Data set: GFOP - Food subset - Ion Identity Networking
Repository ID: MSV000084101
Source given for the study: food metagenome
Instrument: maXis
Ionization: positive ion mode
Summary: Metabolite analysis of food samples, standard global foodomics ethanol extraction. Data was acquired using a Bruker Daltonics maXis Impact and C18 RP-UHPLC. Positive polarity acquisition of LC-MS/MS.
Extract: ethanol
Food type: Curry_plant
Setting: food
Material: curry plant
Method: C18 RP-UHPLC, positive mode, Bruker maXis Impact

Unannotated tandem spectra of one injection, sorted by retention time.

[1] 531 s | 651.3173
139.0397 10
155.0707 48
167.0712 100
168.0714 12
169.0861 8
181.0505 26
181.0870 27
195.0661 56
196.0700 11
209.0807 14
289.1796 7
291.1967 75
292.1991 16
303.1986 18
305.1035 27
305.2130 18
317.1754 8
319.1910 9
331.1888 8
347.1106 17
361.1279 74
362.1350 20
429.2270 26
430.2332 8
441.2262 19
442.2312 8
471.2352 9
485.2548 47
486.2553 13
497.2554 20
573.2512 19
574.2464 9
595.2838 10
633.2750 15
634.2816 8
651.3113 19

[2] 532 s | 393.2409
189.0528 48
190.0572 5
207.0615 8
208.0652 2
223.0965 2
393.2407 100

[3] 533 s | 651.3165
139.0401 12
155.0707 61
167.0705 100
168.0766 11
169.0876 10
181.0479 10
181.0864 13
195.0670 33
209.0828 7
221.0797 9
223.0930 9
235.1341 11
261.1104 9
275.1628 8
291.1958 91
292.2008 18
303.1956 21
305.1029 34
317.1750 9
331.1824 7
347.1076 10
359.2179 8
361.1290 73
362.1326 10
429.2278 26
430.2255 9
441.2293 24
442.2314 12
471.2358 7
485.2502 38
486.2589 14
497.2529 15
573.2488 37
574.2460 8
633.2712 15
634.2764 7

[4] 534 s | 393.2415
167.0685 5
189.0525 95
190.0606 17
191.0630 6
207.0627 24
393.2412 100

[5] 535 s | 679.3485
139.0390 17
155.0709 44
167.0708 100
168.0743 10
181.0861 7
205.0864 6
211.0967 7
223.0972 41
223.1334 5
224.1009 6
235.0970 5
263.1650 11
275.1645 16
291.1961 69
292.1997 14
303.1958 19
305.1026 69
306.1065 12
347.2226 21
359.2224 27
360.2256 7
375.1444 5
377.1601 7
389.1606 68
390.1639 16
429.2280 96
430.2308 27
441.2283 45
442.2314 14
513.2850 59
514.2884 23
525.2851 27
526.2885 9
595.2903 15
596.2957 6
679.3479 40

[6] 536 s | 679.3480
139.0394 17
155.0709 43
167.0710 100
168.0739 10
181.0867 15
205.0861 6
209.0818 10
211.0982 6
223.0974 41
235.0973 6
263.1653 12
275.1648 16
291.1964 68
292.1997 12
303.1963 20
305.1029 70
305.2120 7
306.1060 13
345.2077 7
347.2231 20
359.2228 25
375.1446 11
377.1593 6
389.1610 61
390.1639 15
429.2282 85
430.2318 27
441.2280 39
442.2313 12
443.2409 9
513.2858 51
514.2900 19
525.2862 23
526.2878 9
595.2909 12
679.3481 37

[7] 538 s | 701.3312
95.0854 4
155.0710 4
183.0445 5
239.2358 6
313.2737 9
314.2793 4
337.1043 4
341.1768 9
347.1175 6
355.1505 4
355.1896 44
356.1916 13
367.1880 6
369.2077 37
370.2062 10
381.2038 6
436.2164 4
451.2141 9
507.2323 6
521.2497 62
522.2494 19
523.2563 9
533.2452 11
533.3286 4
534.2581 7
535.2676 100
536.2745 32
537.2747 9
547.2688 14
548.2668 7
575.5020 71
576.5090 25
577.5143 12
600.5104 4
699.3987 4
701.3272 61

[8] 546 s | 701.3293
355.1851 3
369.2039 12
370.2033 3
381.2025 2
451.2102 2
521.2496 6
535.2671 100
536.2715 39
537.2773 6
547.2678 15
548.2722 5
575.5027 13
576.5048 5
701.3297 48

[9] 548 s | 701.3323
355.1862 4
369.2034 13
370.2058 3
521.2523 22
522.2538 6
533.2582 3
535.2672 100
536.2700 34
537.2748 6
547.2678 17
548.2690 7
575.5070 11
576.5116 4
701.3296 50

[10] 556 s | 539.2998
137.1307 4
139.0409 3
153.0577 4
155.0709 52
163.0401 3
167.0700 21
168.0759 2
169.0827 5
181.0497 100
181.0860 3
182.0529 11
193.0502 9
195.0659 17
209.0806 4
221.0775 3
227.0930 8
235.0983 2
249.1125 4
261.1154 3
305.1048 6
305.1759 2
317.1784 4
329.1779 2
347.1129 33
348.1159 11
371.1801 2
385.2295 3
536.6109 2
537.2637 2

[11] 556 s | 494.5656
167.0695 5
245.0805 2
289.1065 5
331.9733 3
355.1556 11
373.1676 12
374.1696 3
494.5672 100

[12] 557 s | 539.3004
139.0396 3
155.0710 55
156.0740 5
163.0380 6
167.0712 16
181.0501 100
182.0526 11
193.0500 13
195.0659 20
196.0691 2
235.0983 3
261.1136 3
305.1028 5
347.1131 39
348.1169 9
373.2365 3
385.2387 4

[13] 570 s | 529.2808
123.1157 10
139.0396 12
155.0702 63
167.0705 18
169.0874 55
170.0914 6
181.0851 25
183.0992 8
191.0717 13
197.0817 12
203.0729 9
205.0865 42
209.0818 26
217.0865 26
219.1024 10
221.0804 13
223.0975 100
224.0957 11
231.1010 8
235.0963 22
236.1037 7
237.1130 32
249.1157 6
251.1222 6
305.1056 11
319.1155 16
343.1975 7
345.2073 11
348.2221 7
357.2094 15
359.2056 6
373.2337 8
375.2205 6
389.1609 16
403.1738 26
404.1837 8

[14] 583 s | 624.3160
461.2327 2
540.0065 3
561.2869 22
562.2901 10
593.2768 3
621.3077 100
622.0287 29
622.3110 49

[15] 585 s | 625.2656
155.0706 6
181.0501 2
347.1131 4
389.1601 3
393.9711 3
455.9872 2
475.9920 3
477.9907 4
540.0062 12
558.0168 4
562.2906 9
621.3079 3
622.0295 100
622.3118 43
623.0319 24
623.3130 11

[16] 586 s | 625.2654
155.0706 5
193.0502 2
211.0975 2
223.0969 3
389.1612 5
393.9716 3
475.9951 3
477.9905 5
540.0063 12
558.0170 4
622.0293 100
622.3125 7
623.0322 24

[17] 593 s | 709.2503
139.0369 8
155.0709 100
156.0721 8
167.0712 29
169.0508 38
169.0880 15
181.0490 33
181.0866 12
182.0519 7
183.0671 5
195.0674 7
197.0790 21
209.0813 27
210.0862 4
223.0994 11
235.0953 6
305.0992 7
305.2084 7
306.1072 5
317.1042 7
319.1161 10
335.1156 36
336.1164 7
347.1136 70
348.1192 11
349.1297 5
361.1300 17
363.1425 19
364.1429 5
365.1379 6
375.1448 65
376.1492 13
377.1567 5
389.1557 6
403.1783 5
443.2431 6

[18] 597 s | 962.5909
335.2567 1
337.2724 2
681.3437 4
682.3438 1
683.3577 6
684.3658 2
833.4688 1
962.5894 100

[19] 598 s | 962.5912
335.2577 2
337.2744 1
681.3481 5
682.3494 2
683.3610 6
684.3641 2
962.5906 100

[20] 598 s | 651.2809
155.0705 75
156.0755 5
167.0710 19
169.0500 42
170.0514 4
181.0495 56
182.0526 6
193.0501 39
194.0535 5
195.0606 4
249.1152 3
305.1026 3
305.1753 3
317.1750 23
318.1800 7
335.1134 24
336.1178 6
337.1026 9
347.1128 100
348.1186 22
349.1176 4
361.0910 4
373.0938 6
375.1518 2
527.1472 2
528.1586 2

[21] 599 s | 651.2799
155.0706 85
156.0737 6
163.0383 2
167.0701 21
169.0500 42
170.0527 5
181.0497 59
182.0535 8
193.0506 33
194.0550 3
195.0649 8
249.1113 3
261.1135 3
305.1042 4
317.1761 23
318.1780 6
335.1135 23
336.1153 5
337.1056 4
347.1134 100
348.1172 18
349.1164 3
361.0904 3
373.0935 6
527.1616 3

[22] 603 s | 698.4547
71.0864 2
81.0684 3
123.1184 4
133.1006 2
137.1336 3
155.0128 4
155.0684 3
163.1457 3
175.1458 3
183.0435 9
225.0151 3
239.2362 6
245.2281 2
263.2368 9
313.2751 14
337.1132 2
337.2772 9
338.2734 3
384.3302 3
573.4872 13
574.4915 6
575.5032 100
576.5040 26
577.4939 3
597.4844 3
599.5032 3
601.5067 3
603.5230 2
695.4595 4
698.4455 24

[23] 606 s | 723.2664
148.9988 15
155.0706 100
156.0747 9
167.0707 18
168.0760 3
169.0503 25
169.0867 3
170.0534 2
181.0504 21
205.0862 7
211.0970 41
212.0985 4
223.0969 29
224.1021 3
235.0958 3
305.1015 14
306.1035 3
335.1126 29
336.1185 7
347.1130 54
348.1164 11
361.1270 2
377.1606 33
378.1645 5
389.1600 56
390.1651 17
403.1429 3
467.2560 2
551.5004 3
575.5062 6
576.5092 4
597.4836 9
598.4871 5
599.5046 13
600.5063 3
601.5202 5

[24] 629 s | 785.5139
87.0455 3
184.0733 100
185.0797 5
417.2430 3
599.5054 5
601.5237 3
762.5106 2
785.5122 71

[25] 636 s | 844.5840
87.0448 2
291.1990 5
348.1223 2
389.2505 2
429.2316 5
430.2313 3
447.2940 4
483.2394 3
499.2744 2
511.2706 4
512.2792 5
563.3758 2
599.5143 2
613.4773 3
614.4824 2
621.4131 2
679.4569 2
841.4979 2
844.5794 100

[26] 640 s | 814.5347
87.0429 3
184.0779 5
203.1302 2
359.2021 2
417.2470 3
475.2909 5
533.3293 3
591.3761 2
687.6152 2
707.4525 3
708.4589 2
765.4989 2
791.5424 2
792.0381 3
814.5353 100

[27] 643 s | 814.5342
184.0711 11
475.2826 5
519.2828 6
533.3392 4
535.3254 10
687.6234 6
688.6300 4
814.5392 100

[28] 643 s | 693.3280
139.0431 4
155.0701 100
156.0735 8
167.0709 19
168.0759 4
169.0503 40
169.0857 4
181.0502 44
182.0469 4
193.0492 11
205.0835 7
211.0958 27
212.1010 3
217.0869 14
223.0975 46
224.0992 4
235.0966 27
236.0995 5
237.1123 8
305.1057 14
317.1745 7
335.1122 25
336.1158 9
347.1137 98
347.2242 4
348.1199 20
349.1156 4
359.2225 30
360.2222 4
361.1263 4
377.1576 16
378.1635 4
389.1602 47
390.1642 10
403.1432 6
415.1421 9

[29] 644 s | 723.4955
109.1030 9
121.1033 4
123.1175 7
133.1017 5
147.1147 5
148.9972 100
161.1354 5
167.0091 10
183.0443 12
239.2346 7
245.2219 5
261.2170 5
263.2365 9
265.2537 6
335.2554 4
337.2758 17
443.2589 8
461.2679 6
467.2596 13
573.4860 8
575.5041 22
576.5052 8
577.5158 5
595.4665 28
596.4748 15
597.4869 70
598.4891 21
599.5038 66
600.5156 21
601.5201 48
602.5278 16
615.4894 5
721.4832 28
723.4916 79

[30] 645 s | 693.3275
155.0703 100
156.0732 7
167.0707 19
169.0508 25
169.0868 6
181.0506 38
182.0548 4
193.0498 24
194.0520 4
195.0640 6
205.0850 8
209.0790 4
211.0975 36
217.0874 19
221.0809 4
223.0972 47
224.1001 6
235.0968 20
237.1109 4
249.1115 4
305.1030 15
306.1038 4
317.1746 16
335.1123 17
347.1133 64
348.1183 11
349.1287 6
359.2206 16
360.2260 5
361.1268 12
377.1622 25
378.1635 7
389.1611 79
390.1629 21
403.1448 5
415.1415 8

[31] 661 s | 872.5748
87.0445 2
359.2048 2
417.2475 4
475.2836 2
533.3323 4
649.4094 4
765.4600 2
765.5049 3
766.5040 4
849.5691 2
870.0938 4
870.5947 2
872.5752 100

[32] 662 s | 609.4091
607.5284 7
609.4080 100

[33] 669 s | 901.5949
87.0456 3
157.1258 2
200.1257 2
258.1657 2
417.2480 2
475.2901 3
533.3300 4
591.3625 2
649.4099 3
707.4525 3
765.5058 3
766.4979 2
823.5191 2
882.5811 2
899.1021 2
899.6266 1
901.5949 100

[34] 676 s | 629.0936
467.3082 3
563.3752 6
629.0938 100

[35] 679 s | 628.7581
159.1202 5
625.3204 4
628.7568 100

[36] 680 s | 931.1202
87.0445 3
99.0813 2
157.1224 2
258.1554 2
417.2429 3
475.2873 3
533.3193 3
591.3755 4
592.3775 2
649.4191 3
707.4562 2
765.4982 3
766.4960 2
823.5244 3
928.6474 3
929.1678 2
931.1216 100

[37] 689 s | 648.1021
233.1759 2
337.1023 17
338.1074 3
380.2505 4
389.2511 3
467.3165 4
505.3376 3
525.3461 2
525.8548 3
645.1209 2
648.1048 100

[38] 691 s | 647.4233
337.1043 24
563.3685 8
632.1015 7
632.4210 7
632.7509 8
647.4229 100

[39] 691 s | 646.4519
337.1054 100
452.2796 21
467.3082 34
475.2933 29
496.3353 26
563.3783 33
632.0941 29
632.4268 53
632.7428 30

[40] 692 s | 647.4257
337.1044 19
338.1106 6
417.2447 4
438.2809 5
447.3026 4
533.3346 4
563.3742 4
621.4296 6
632.0924 7
632.4197 5
647.4229 100
